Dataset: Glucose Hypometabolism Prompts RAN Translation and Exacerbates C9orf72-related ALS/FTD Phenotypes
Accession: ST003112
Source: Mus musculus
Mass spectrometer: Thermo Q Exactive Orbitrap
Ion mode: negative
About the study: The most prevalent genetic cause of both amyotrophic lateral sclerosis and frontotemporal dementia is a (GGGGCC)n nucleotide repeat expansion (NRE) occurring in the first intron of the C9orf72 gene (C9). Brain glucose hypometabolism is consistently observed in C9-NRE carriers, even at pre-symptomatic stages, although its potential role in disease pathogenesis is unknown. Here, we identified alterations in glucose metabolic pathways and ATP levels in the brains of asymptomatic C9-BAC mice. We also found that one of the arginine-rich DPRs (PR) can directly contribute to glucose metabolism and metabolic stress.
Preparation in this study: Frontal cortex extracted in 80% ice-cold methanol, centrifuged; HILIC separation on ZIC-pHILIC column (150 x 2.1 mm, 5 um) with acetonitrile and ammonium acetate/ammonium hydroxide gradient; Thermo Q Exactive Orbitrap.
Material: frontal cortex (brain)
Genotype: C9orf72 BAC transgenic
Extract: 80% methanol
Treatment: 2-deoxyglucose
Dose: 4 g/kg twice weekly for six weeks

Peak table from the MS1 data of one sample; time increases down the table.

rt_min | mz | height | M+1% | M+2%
7.58 | 225.098 | 2.7e4 | - | -
7.60 | 163.061 | 6.3e4 | - | -
7.60 | 249.038 | 3.3e4 | - | -
7.60 | 169.929 | 3.2e4 | - | -
7.60 | 203.023 | 3.0e4 | - | -
7.62 | 119.037 | 8.1e4 | - | -
7.62 | 222.098 | 6.2e4 | - | -
7.62 | 96.988 | 3.6e4 | - | -
7.62 | 237.088 | 3.0e4 | - | -
7.62 | 289.992 | 3.0e4 | - | -
7.62 | 157.006 | 2.9e4 | - | -
7.62 | 119.001 | 2.7e4 | - | -
7.64 | 306.060 | 1.4e5 | - | -
7.64 | 167.932 | 9.7e4 | - | -
7.64 | 253.987 | 5.4e4 | - | -
7.64 | 308.057 | 4.7e4 | - | -
7.64 | 344.111 | 4.2e4 | - | -
7.67 | 257.919 | 8.1e4 | 24 | 41
7.67 | 100.040 | 3.5e4 | - | -
7.67 | 141.023 | 3.1e4 | - | -
7.69 | 258.916 | 3.0e5 | - | -
7.69 | 334.897 | 1.4e5 | - | -
7.69 | 196.029 | 5.5e4 | - | -
7.69 | 125.044 | 3.6e4 | - | -
7.71 | 327.024 | 8.5e4 | - | -
7.71 | 230.047 | 6.9e4 | - | -
7.71 | 336.893 | 4.9e4 | - | -
7.71 | 119.039 | 4.9e4 | - | -
7.71 | 134.025 | 3.5e4 | - | -
7.71 | 329.021 | 3.1e4 | - | -
7.71 | 199.072 | 2.9e4 | - | -
7.73 | 435.039 | 5.7e4 | - | -
7.75 | 243.062 | 3.3e5 | 12 | -
7.75 | 147.947 | 1.6e5 | - | -
7.75 | 127.004 | 7.3e4 | - | -
7.75 | 132.868 | 6.1e4 | - | -
7.75 | 119.030 | 3.7e4 | - | -
7.77 | 160.061 | 3.2e5 | - | -
7.77 | 178.018 | 1.9e5 | - | -
7.77 | 125.900 | 1.8e5 | - | -
7.77 | 135.971 | 1.6e5 | - | -
7.77 | 132.982 | 8.2e4 | - | -
7.77 | 149.945 | 7.6e4 | - | -
7.77 | 134.865 | 3.6e4 | - | -
7.79 | 146.046 | 4.9e4 | - | -
7.79 | 170.833 | 3.7e4 | - | -
7.79 | 174.955 | 3.3e4 | - | -
7.79 | 463.013 | 3.2e4 | - | -
7.79 | 256.996 | 3.2e4 | - | -
7.79 | 118.918 | 2.9e4 | - | -
7.79 | 119.070 | 2.9e4 | - | -
7.79 | 256.020 | 2.8e4 | - | -
7.82 | 255.019 | 6.4e4 | - | -
7.82 | 235.954 | 4.5e4 | - | -
7.82 | 352.088 | 4.4e4 | - | -
7.82 | 143.021 | 4.3e4 | - | -
7.82 | 103.957 | 3.9e4 | - | -
7.82 | 305.023 | 3.4e4 | - | -
7.82 | 317.040 | 2.7e4 | - | -
7.84 | 225.008 | 2.2e5 | - | -
7.84 | 89.046 | 1.6e5 | - | -
7.84 | 194.906 | 6.7e4 | - | -
7.84 | 220.083 | 6.7e4 | - | -
7.84 | 263.111 | 6.4e4 | - | -
7.84 | 116.972 | 5.3e4 | - | -
7.84 | 374.992 | 3.3e4 | - | -
7.84 | 256.059 | 3.0e4 | - | -
7.84 | 280.104 | 3.0e4 | - | -
7.84 | 163.025 | 3.0e4 | - | -
7.84 | 283.068 | 2.7e4 | - | -
7.86 | 383.047 | 1.1e5 | - | -
7.86 | 364.052 | 5.8e4 | - | -
7.86 | 328.045 | 5.7e4 | - | -
7.86 | 228.009 | 5.2e4 | - | -
7.86 | 216.830 | 3.1e4 | - | -
7.86 | 263.013 | 2.8e4 | - | -
7.86 | 283.078 | 2.6e4 | - | -
7.88 | 217.083 | 1.3e5 | - | -
7.88 | 128.072 | 7.8e4 | - | -
7.88 | 194.997 | 7.8e4 | - | -
7.88 | 229.997 | 6.0e4 | - | -
7.88 | 233.078 | 5.2e4 | - | -
7.88 | 366.963 | 5.0e4 | - | -
7.88 | 231.036 | 4.3e4 | - | -
7.88 | 165.041 | 4.1e4 | - | -
7.88 | 221.025 | 4.1e4 | - | -
7.88 | 127.001 | 3.8e4 | - | -
7.88 | 213.004 | 3.8e4 | - | -
7.88 | 181.009 | 3.7e4 | - | -
7.88 | 223.798 | 3.5e4 | - | -
7.88 | 381.031 | 3.1e4 | - | -
7.90 | 274.112 | 1.9e5 | - | -
7.90 | 215.129 | 9.2e4 | - | -
7.90 | 381.009 | 8.2e4 | - | -
7.90 | 317.051 | 6.2e4 | - | -
7.90 | 146.082 | 6.1e4 | - | -
7.90 | 246.981 | 4.6e4 | - | -
7.90 | 301.056 | 4.4e4 | - | -
7.92 | 172.031 | 9.2e4 | - | -
7.92 | 220.996 | 5.4e4 | - | -
